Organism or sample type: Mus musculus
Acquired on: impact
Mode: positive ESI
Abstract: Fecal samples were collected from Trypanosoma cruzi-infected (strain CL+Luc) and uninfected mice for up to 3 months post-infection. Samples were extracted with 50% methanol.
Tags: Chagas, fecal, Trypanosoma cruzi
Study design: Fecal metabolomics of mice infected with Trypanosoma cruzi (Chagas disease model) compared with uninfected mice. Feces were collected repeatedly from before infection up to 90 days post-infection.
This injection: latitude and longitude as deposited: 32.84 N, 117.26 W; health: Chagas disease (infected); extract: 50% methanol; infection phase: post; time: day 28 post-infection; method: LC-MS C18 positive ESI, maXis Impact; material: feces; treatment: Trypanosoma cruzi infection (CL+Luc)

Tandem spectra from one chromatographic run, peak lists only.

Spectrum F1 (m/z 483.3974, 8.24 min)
187.040 (6), 194.128 (5), 321.282 (15), 409.306 (5), 453.373 (22), 454.370 (6), 465.373 (5), 480.326 (6), 481.294 (16), 481.368 (100)

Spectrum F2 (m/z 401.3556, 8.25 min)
97.070 (65), 109.069 (100), 123.084 (13), 133.105 (9), 149.137 (9), 159.121 (9), 177.132 (9), 299.239 (15), 365.322 (10), 383.334 (28)

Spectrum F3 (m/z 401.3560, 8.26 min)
95.091 (10), 97.070 (65), 109.070 (100), 109.106 (10), 123.085 (18), 135.121 (9), 149.136 (8), 161.137 (8), 299.240 (13), 383.334 (24)

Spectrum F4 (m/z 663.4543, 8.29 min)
115.082 (41), 117.097 (100), 157.128 (48), 175.138 (75), 186.129 (35), 233.178 (56), 313.204 (29), 389.251 (38), 491.280 (42), 661.455 (45)

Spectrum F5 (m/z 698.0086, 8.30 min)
115.080 (42), 117.095 (100), 131.075 (54), 133.090 (38), 175.138 (66), 233.180 (71), 563.377 (26), 623.400 (26), 663.430 (35), 681.436 (51)

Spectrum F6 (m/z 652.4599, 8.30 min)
99.086 (40), 117.095 (100), 157.125 (34), 175.137 (86), 233.181 (37), 337.276 (77), 389.253 (45), 535.342 (43), 649.475 (38), 650.402 (39)

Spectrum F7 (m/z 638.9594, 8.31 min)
87.049 (30), 115.080 (29), 117.059 (47), 117.096 (100), 175.137 (87), 233.178 (29), 389.254 (35), 447.258 (36), 563.346 (32), 612.420 (32)

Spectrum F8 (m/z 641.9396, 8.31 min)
117.059 (60), 117.095 (100), 175.137 (70), 233.178 (46), 389.217 (62), 389.251 (61), 505.302 (65), 563.340 (50), 612.415 (47), 621.385 (54)

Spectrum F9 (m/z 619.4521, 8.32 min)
99.085 (57), 108.090 (64), 117.096 (90), 137.112 (48), 157.127 (78), 337.241 (100), 477.985 (51), 540.008 (100), 583.395 (58), 617.427 (56)

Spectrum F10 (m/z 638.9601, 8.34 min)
117.060 (49), 117.096 (100), 175.138 (70), 389.218 (32), 389.255 (36), 447.258 (48), 563.342 (32), 581.244 (47), 612.420 (33), 635.432 (40)

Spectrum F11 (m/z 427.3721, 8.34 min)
135.121 (7), 149.100 (7), 165.095 (100), 166.098 (10), 177.093 (9), 191.110 (6), 203.109 (8), 205.126 (11), 219.142 (5), 247.100 (7)

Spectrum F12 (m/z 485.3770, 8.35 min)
482.375 (15), 483.320 (10), 483.381 (100)

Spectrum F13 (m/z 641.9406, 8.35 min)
117.060 (30), 117.097 (100), 175.135 (54), 233.180 (30), 389.218 (44), 389.252 (33), 447.260 (39), 505.298 (39), 612.415 (51), 621.389 (28)

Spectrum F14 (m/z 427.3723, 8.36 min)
135.085 (6), 149.099 (17), 163.114 (5), 165.095 (100), 166.100 (10), 175.116 (6), 177.095 (11), 191.109 (10), 203.110 (9), 205.126 (15)

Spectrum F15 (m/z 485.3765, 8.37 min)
121.108 (12), 483.383 (100)

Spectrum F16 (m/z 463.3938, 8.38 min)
149.100 (11), 163.117 (11), 165.095 (100), 166.098 (19), 177.094 (13), 191.111 (13), 203.109 (8), 205.127 (29), 219.142 (8), 427.359 (22)

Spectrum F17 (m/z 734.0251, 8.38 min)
99.085 (35), 108.091 (23), 115.081 (32), 117.095 (100), 175.137 (82), 186.129 (35), 233.177 (39), 389.256 (42), 447.294 (25), 695.417 (33)

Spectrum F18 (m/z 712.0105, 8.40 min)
87.048 (26), 99.085 (31), 115.080 (32), 117.096 (100), 157.126 (29), 175.137 (63), 233.177 (46), 477.265 (26), 651.393 (27), 709.440 (26)

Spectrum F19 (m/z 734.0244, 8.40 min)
87.049 (27), 99.083 (28), 115.080 (33), 117.095 (100), 157.125 (27), 175.136 (75), 186.128 (27), 233.177 (46), 306.282 (31), 730.496 (46)

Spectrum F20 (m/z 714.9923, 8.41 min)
99.086 (57), 117.096 (100), 175.136 (95), 186.128 (73), 233.180 (51), 389.255 (58), 477.266 (63), 535.311 (54), 651.395 (56), 709.436 (61)

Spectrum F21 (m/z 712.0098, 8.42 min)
103.044 (38), 117.096 (100), 157.126 (32), 175.137 (75), 233.179 (42), 389.254 (32), 419.227 (32), 447.292 (33), 535.314 (32), 709.440 (38)

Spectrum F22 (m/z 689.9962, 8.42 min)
103.043 (32), 117.096 (100), 157.125 (40), 175.137 (89), 233.177 (44), 433.247 (33), 447.294 (37), 549.324 (34), 607.366 (51), 665.408 (49)

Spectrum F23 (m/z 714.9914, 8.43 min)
99.084 (35), 117.096 (87), 157.108 (34), 175.137 (100), 233.178 (40), 389.252 (33), 419.229 (36), 477.266 (42), 593.352 (35), 709.438 (42)

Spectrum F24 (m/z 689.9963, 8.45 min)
103.044 (37), 115.080 (39), 117.096 (100), 157.126 (48), 175.137 (72), 233.178 (41), 375.202 (34), 433.244 (36), 447.296 (31), 549.325 (31)

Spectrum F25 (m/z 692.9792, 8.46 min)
103.045 (46), 117.096 (100), 157.108 (41), 175.137 (70), 375.202 (39), 389.254 (48), 433.239 (41), 491.285 (49), 607.371 (41), 665.411 (46)

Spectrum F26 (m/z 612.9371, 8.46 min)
117.095 (88), 133.089 (34), 175.137 (76), 233.177 (34), 313.204 (49), 331.215 (47), 389.253 (100), 447.295 (93), 505.333 (62), 563.378 (59)

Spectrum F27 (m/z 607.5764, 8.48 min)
109.106 (9), 149.137 (11), 189.168 (12), 203.183 (12), 205.199 (10), 217.198 (9), 257.229 (13), 285.261 (14), 369.354 (100), 370.357 (32)

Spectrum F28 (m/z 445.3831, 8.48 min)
111.121 (7), 149.100 (10), 151.080 (100), 165.095 (80), 166.099 (8), 177.094 (22), 191.111 (21), 203.108 (7), 205.126 (11), 231.144 (8)

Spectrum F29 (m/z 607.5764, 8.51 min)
137.136 (10), 149.136 (12), 189.168 (11), 203.184 (10), 205.200 (13), 243.216 (11), 257.230 (13), 285.260 (15), 369.355 (100), 370.358 (27)

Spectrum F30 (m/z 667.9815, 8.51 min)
117.060 (45), 117.095 (100), 175.138 (94), 389.253 (47), 447.256 (42), 505.299 (42), 563.342 (38), 621.379 (49), 664.761 (62), 665.094 (51)

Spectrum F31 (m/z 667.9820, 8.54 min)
117.058 (39), 117.096 (100), 175.138 (63), 233.177 (45), 389.253 (40), 447.260 (33), 664.452 (43), 664.761 (33), 665.098 (54), 665.430 (44)

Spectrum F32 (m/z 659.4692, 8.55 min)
99.086 (39), 115.078 (30), 117.059 (58), 117.096 (100), 157.127 (43), 175.137 (97), 389.220 (43), 447.258 (45), 505.301 (43), 563.337 (40)

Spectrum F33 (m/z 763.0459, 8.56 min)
99.086 (22), 103.044 (23), 115.079 (22), 117.095 (100), 157.127 (37), 175.136 (76), 233.179 (31), 389.253 (27), 637.378 (23), 753.459 (23)

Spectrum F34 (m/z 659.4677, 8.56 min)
99.086 (47), 108.090 (33), 115.080 (49), 117.060 (50), 117.096 (100), 175.138 (84), 233.177 (56), 371.245 (31), 549.363 (45), 563.362 (31)

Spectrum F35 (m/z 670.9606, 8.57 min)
117.095 (100), 157.126 (39), 175.136 (84), 233.179 (45), 389.254 (41), 447.300 (46), 505.298 (38), 563.373 (35), 641.437 (49), 669.435 (65)

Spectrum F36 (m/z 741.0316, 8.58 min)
99.085 (35), 115.080 (40), 117.095 (100), 157.128 (43), 175.136 (90), 186.129 (35), 233.177 (42), 389.252 (41), 447.294 (36), 651.391 (34)

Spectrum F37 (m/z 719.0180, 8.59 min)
87.049 (35), 99.086 (29), 103.044 (39), 108.090 (36), 117.096 (100), 157.126 (47), 175.137 (89), 233.179 (53), 389.254 (33), 665.404 (28)

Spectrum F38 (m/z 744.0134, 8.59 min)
117.095 (100), 157.108 (40), 175.137 (87), 186.128 (55), 389.252 (56), 419.226 (42), 447.292 (56), 535.310 (36), 593.352 (35), 709.435 (38)

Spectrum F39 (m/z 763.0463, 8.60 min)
103.044 (34), 115.080 (24), 117.096 (89), 157.127 (41), 175.137 (100), 233.178 (36), 447.295 (25), 463.255 (23), 759.513 (55), 760.015 (25)

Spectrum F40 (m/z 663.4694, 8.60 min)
115.078 (44), 117.096 (100), 175.136 (61), 233.179 (35), 389.253 (49), 433.276 (37), 447.294 (67), 505.333 (35), 605.399 (45), 661.459 (33)

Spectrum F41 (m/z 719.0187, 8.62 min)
103.044 (28), 115.080 (27), 117.096 (100), 157.126 (45), 175.137 (69), 186.129 (30), 233.179 (47), 389.252 (34), 447.291 (30), 665.410 (29)

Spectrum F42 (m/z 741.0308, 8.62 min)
99.085 (33), 115.080 (52), 117.096 (100), 157.126 (39), 175.136 (85), 186.128 (34), 233.178 (63), 389.252 (41), 447.292 (37), 737.501 (76)

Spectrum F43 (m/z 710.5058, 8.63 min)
99.085 (29), 115.080 (26), 117.096 (100), 157.127 (51), 175.137 (56), 233.179 (38), 491.287 (30), 607.366 (27), 665.408 (27), 707.476 (33)

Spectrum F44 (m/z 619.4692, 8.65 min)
87.050 (35), 108.091 (30), 115.081 (41), 117.096 (100), 157.127 (47), 175.136 (71), 233.178 (33), 447.296 (33), 540.006 (41), 563.377 (32)

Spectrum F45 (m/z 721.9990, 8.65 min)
103.042 (31), 115.080 (36), 117.095 (100), 157.127 (38), 175.136 (74), 233.179 (54), 389.252 (45), 447.293 (35), 549.327 (28), 607.366 (40)

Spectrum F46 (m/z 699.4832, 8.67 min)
117.095 (100), 133.091 (34), 157.126 (43), 175.137 (80), 233.179 (53), 389.219 (36), 389.255 (36), 505.301 (40), 563.344 (41), 679.421 (52)

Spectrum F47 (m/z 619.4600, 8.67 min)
99.086 (45), 115.079 (37), 117.095 (100), 175.139 (55), 233.177 (37), 389.254 (37), 447.292 (46), 505.335 (52), 540.008 (43), 597.347 (40)

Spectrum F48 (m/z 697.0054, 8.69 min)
99.086 (35), 115.080 (29), 117.059 (36), 117.096 (100), 157.126 (30), 175.137 (79), 233.177 (30), 389.252 (43), 447.296 (31), 505.305 (28)

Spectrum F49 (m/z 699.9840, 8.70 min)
117.059 (38), 117.096 (100), 175.137 (76), 233.177 (41), 389.251 (58), 447.260 (53), 447.295 (50), 505.297 (39), 563.344 (47), 679.426 (43)

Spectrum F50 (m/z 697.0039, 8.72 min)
115.080 (42), 117.096 (100), 175.137 (80), 233.179 (61), 389.251 (40), 447.260 (41), 505.298 (45), 563.343 (41), 621.383 (40), 693.474 (61)

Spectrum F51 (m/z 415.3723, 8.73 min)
123.086 (2), 151.080 (100), 152.083 (11), 177.093 (4), 191.110 (25), 192.114 (2), 205.126 (5)

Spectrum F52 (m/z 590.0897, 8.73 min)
117.096 (94), 133.091 (58), 175.137 (100), 389.252 (86), 393.212 (57), 447.295 (84), 451.254 (54), 505.335 (55), 563.378 (50), 567.335 (50)

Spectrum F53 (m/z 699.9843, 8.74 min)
87.049 (38), 117.096 (100), 157.127 (48), 175.138 (81), 389.221 (47), 389.250 (57), 447.260 (40), 447.290 (55), 505.323 (58), 563.340 (40)

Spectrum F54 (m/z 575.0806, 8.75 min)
117.095 (100), 133.090 (31), 175.138 (41), 349.184 (35), 389.252 (49), 447.290 (77), 465.267 (30), 505.333 (54), 523.311 (41), 563.373 (32)

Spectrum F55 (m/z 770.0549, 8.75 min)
99.085 (35), 115.081 (31), 117.096 (100), 157.126 (54), 175.137 (79), 186.127 (35), 233.179 (56), 447.292 (32), 709.440 (30), 767.484 (33)

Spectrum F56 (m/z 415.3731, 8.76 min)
95.091 (4), 123.087 (9), 151.080 (100), 152.085 (10), 177.097 (8), 191.112 (17), 192.113 (5), 205.129 (5), 219.106 (5), 235.101 (4)

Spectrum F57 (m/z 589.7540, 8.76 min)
115.080 (65), 117.097 (90), 133.092 (72), 389.250 (89), 393.212 (50), 447.292 (100), 451.256 (49), 505.333 (66), 563.377 (53), 586.376 (65)

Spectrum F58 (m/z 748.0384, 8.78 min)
103.044 (45), 117.096 (100), 157.125 (45), 175.137 (79), 233.178 (43), 389.254 (39), 447.295 (39), 744.850 (71), 745.181 (66), 745.521 (37)

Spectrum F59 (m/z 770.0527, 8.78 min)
99.085 (26), 103.044 (28), 115.080 (26), 117.096 (100), 157.126 (37), 175.138 (56), 233.179 (40), 389.253 (36), 447.292 (30), 593.353 (30)

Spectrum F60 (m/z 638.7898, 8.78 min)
87.050 (31), 89.065 (31), 99.086 (35), 115.080 (42), 117.096 (100), 133.091 (51), 157.125 (28), 175.135 (35), 447.288 (25), 505.329 (22)

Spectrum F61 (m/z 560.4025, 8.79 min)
117.096 (60), 175.137 (41), 233.178 (46), 313.203 (51), 331.211 (43), 363.202 (44), 389.255 (100), 447.295 (73), 505.331 (66), 537.332 (49)

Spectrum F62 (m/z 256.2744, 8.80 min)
69.074 (35), 70.071 (22), 81.074 (19), 83.091 (51), 84.086 (86), 97.111 (33), 98.104 (21), 219.098 (17), 238.255 (100)

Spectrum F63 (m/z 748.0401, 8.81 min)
117.095 (100), 157.126 (61), 175.137 (97), 233.178 (58), 389.253 (45), 433.242 (44), 505.334 (38), 744.846 (69), 745.182 (100), 745.513 (73)

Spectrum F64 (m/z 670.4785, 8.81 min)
117.095 (77), 157.109 (26), 175.136 (61), 233.177 (32), 331.211 (32), 389.255 (59), 447.294 (100), 505.336 (77), 563.376 (46), 621.422 (46)

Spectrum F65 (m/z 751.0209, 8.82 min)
117.096 (100), 157.127 (50), 175.137 (80), 186.127 (57), 233.179 (60), 389.254 (54), 505.337 (57), 607.366 (50), 747.486 (49), 747.820 (96)

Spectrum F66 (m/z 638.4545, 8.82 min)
89.066 (32), 117.097 (100), 133.091 (46), 175.137 (84), 177.117 (43), 233.179 (38), 389.252 (57), 447.298 (46), 505.339 (41), 563.376 (36)

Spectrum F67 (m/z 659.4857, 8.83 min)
99.085 (34), 115.080 (39), 117.095 (100), 157.126 (41), 175.138 (69), 389.254 (72), 447.296 (55), 505.335 (49), 563.379 (43), 621.421 (38)

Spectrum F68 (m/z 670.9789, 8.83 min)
117.096 (96), 175.137 (57), 313.202 (36), 331.212 (40), 389.254 (94), 447.294 (100), 505.337 (85), 563.377 (70), 621.420 (45), 669.440 (38)

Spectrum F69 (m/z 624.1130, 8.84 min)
117.096 (23), 133.091 (12), 175.138 (17), 389.251 (17), 447.297 (16), 505.331 (11), 540.007 (10), 563.375 (10), 621.419 (9), 622.031 (100)

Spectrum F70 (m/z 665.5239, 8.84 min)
99.085 (36), 117.096 (93), 175.137 (64), 233.179 (74), 331.211 (38), 389.252 (96), 447.294 (100), 505.336 (73), 563.375 (64), 621.420 (58)

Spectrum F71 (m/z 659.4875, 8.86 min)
99.085 (30), 115.080 (33), 117.096 (100), 157.126 (42), 175.138 (68), 233.179 (28), 389.252 (56), 447.295 (61), 505.337 (67), 563.376 (41)

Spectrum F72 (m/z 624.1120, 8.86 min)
117.096 (26), 133.090 (13), 175.137 (13), 177.116 (10), 389.251 (14), 437.237 (15), 447.294 (14), 505.338 (12), 563.380 (10), 622.030 (100)

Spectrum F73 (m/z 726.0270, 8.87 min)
117.058 (29), 117.096 (100), 157.126 (32), 175.137 (76), 233.179 (42), 389.214 (31), 389.252 (35), 447.294 (33), 505.337 (26), 621.390 (28)

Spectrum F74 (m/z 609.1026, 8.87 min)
117.096 (100), 133.091 (59), 175.137 (78), 233.179 (65), 389.256 (47), 393.209 (42), 447.294 (68), 505.333 (57), 563.376 (45), 567.335 (36)

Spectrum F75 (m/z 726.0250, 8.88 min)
99.085 (31), 117.095 (100), 157.125 (30), 175.137 (70), 186.128 (24), 233.177 (27), 389.216 (26), 389.254 (35), 447.257 (29), 447.295 (30)

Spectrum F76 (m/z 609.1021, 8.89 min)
117.095 (100), 175.136 (71), 233.176 (34), 313.200 (37), 389.251 (54), 393.211 (42), 447.296 (88), 505.335 (61), 563.380 (35), 567.335 (37)

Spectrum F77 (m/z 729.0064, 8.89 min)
99.086 (39), 117.096 (100), 157.127 (48), 175.136 (69), 233.178 (45), 389.215 (40), 389.255 (57), 447.260 (46), 447.293 (48), 505.302 (36)

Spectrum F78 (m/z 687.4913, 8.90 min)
87.049 (33), 89.065 (34), 99.084 (40), 115.080 (46), 117.095 (100), 133.091 (94), 144.082 (27), 157.127 (38), 175.136 (68), 177.117 (45)

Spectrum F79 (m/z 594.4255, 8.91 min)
117.096 (100), 133.090 (43), 175.137 (69), 233.179 (35), 331.207 (38), 389.252 (71), 447.293 (75), 505.334 (61), 563.376 (43), 581.351 (35)

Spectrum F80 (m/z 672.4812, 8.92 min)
89.066 (9), 99.086 (9), 117.096 (21), 133.090 (17), 175.137 (13), 177.116 (10), 669.449 (25), 669.952 (13), 670.457 (100), 670.959 (70)

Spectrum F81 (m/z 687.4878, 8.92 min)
89.065 (45), 99.085 (40), 115.081 (44), 117.096 (100), 133.090 (72), 157.127 (39), 175.138 (90), 177.116 (50), 233.178 (44), 389.251 (27)

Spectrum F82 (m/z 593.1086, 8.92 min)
117.096 (100), 133.091 (45), 175.137 (76), 331.212 (46), 349.187 (48), 389.248 (76), 447.291 (77), 505.324 (66), 563.376 (46), 581.355 (39)

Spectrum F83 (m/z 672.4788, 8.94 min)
89.065 (12), 99.085 (16), 115.080 (12), 117.096 (30), 133.091 (23), 175.136 (22), 669.444 (24), 669.952 (18), 670.458 (100), 670.958 (76)

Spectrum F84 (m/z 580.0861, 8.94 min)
99.085 (39), 117.096 (95), 133.091 (62), 175.137 (58), 389.253 (91), 447.294 (100), 479.284 (41), 505.335 (65), 537.327 (45), 563.378 (45)

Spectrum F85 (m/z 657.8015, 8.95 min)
89.064 (29), 99.085 (42), 115.080 (42), 117.095 (100), 133.090 (69), 157.127 (39), 175.136 (68), 177.116 (38), 233.178 (30), 447.293 (34)

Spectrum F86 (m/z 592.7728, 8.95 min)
117.095 (98), 133.090 (54), 157.125 (42), 175.139 (87), 349.186 (51), 389.252 (91), 447.293 (100), 505.334 (70), 590.711 (75), 591.050 (43)

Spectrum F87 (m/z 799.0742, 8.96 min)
99.086 (43), 115.080 (38), 117.096 (100), 157.109 (33), 157.126 (53), 175.137 (96), 233.178 (53), 389.255 (31), 447.293 (45), 505.337 (44)

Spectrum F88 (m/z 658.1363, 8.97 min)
89.065 (45), 99.085 (57), 115.080 (47), 117.096 (100), 133.090 (77), 157.127 (36), 175.137 (75), 177.117 (41), 233.178 (34), 447.289 (35)

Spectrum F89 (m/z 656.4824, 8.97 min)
87.050 (23), 89.066 (40), 99.085 (32), 115.080 (40), 117.095 (100), 133.091 (62), 175.137 (55), 177.117 (39), 233.178 (28), 505.332 (33)

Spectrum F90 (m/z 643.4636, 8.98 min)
87.049 (38), 89.065 (35), 99.085 (34), 115.080 (53), 117.095 (100), 133.090 (84), 157.127 (50), 175.136 (69), 177.117 (50), 377.216 (34)

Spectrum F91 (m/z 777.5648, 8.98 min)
115.080 (32), 117.096 (100), 157.108 (37), 157.126 (44), 175.137 (73), 233.179 (52), 389.254 (39), 447.296 (37), 607.367 (28), 665.410 (32)

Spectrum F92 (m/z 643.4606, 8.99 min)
87.049 (44), 89.066 (45), 115.081 (36), 117.097 (100), 133.090 (67), 157.126 (40), 175.138 (61), 177.117 (42), 233.179 (43), 447.290 (32)

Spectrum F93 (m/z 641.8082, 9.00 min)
87.048 (32), 89.065 (41), 99.085 (32), 115.080 (30), 117.096 (100), 133.090 (57), 157.127 (31), 175.137 (68), 233.179 (51), 505.334 (28)

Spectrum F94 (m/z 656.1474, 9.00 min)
115.079 (39), 117.096 (100), 133.090 (63), 157.126 (41), 175.136 (82), 233.178 (40), 389.251 (54), 447.294 (53), 505.335 (42), 621.422 (41)

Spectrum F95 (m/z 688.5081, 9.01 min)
99.085 (32), 115.080 (35), 117.096 (100), 157.126 (44), 175.138 (73), 233.180 (41), 389.254 (55), 447.294 (69), 505.336 (44), 563.381 (40)

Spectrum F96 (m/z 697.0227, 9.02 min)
117.096 (100), 157.127 (33), 175.137 (79), 233.178 (45), 389.253 (73), 447.295 (71), 505.336 (69), 563.381 (51), 621.421 (48), 679.461 (33)

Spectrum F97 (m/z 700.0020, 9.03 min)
117.095 (84), 157.109 (39), 175.138 (60), 389.254 (82), 447.295 (100), 505.338 (96), 563.379 (66), 621.421 (64), 679.464 (45), 698.454 (41)

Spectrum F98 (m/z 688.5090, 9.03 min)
108.091 (28), 117.096 (100), 157.127 (37), 175.137 (72), 233.179 (39), 389.254 (47), 447.297 (68), 505.337 (49), 563.378 (38), 621.422 (38)

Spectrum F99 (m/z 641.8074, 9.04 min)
115.080 (48), 117.096 (100), 133.090 (43), 175.138 (76), 389.253 (66), 437.237 (50), 447.293 (74), 505.337 (60), 563.379 (43), 611.365 (55)

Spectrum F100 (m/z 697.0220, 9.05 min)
117.095 (100), 175.137 (97), 233.179 (42), 389.254 (72), 447.295 (80), 505.337 (75), 563.378 (54), 621.422 (41), 679.462 (42), 693.789 (44)
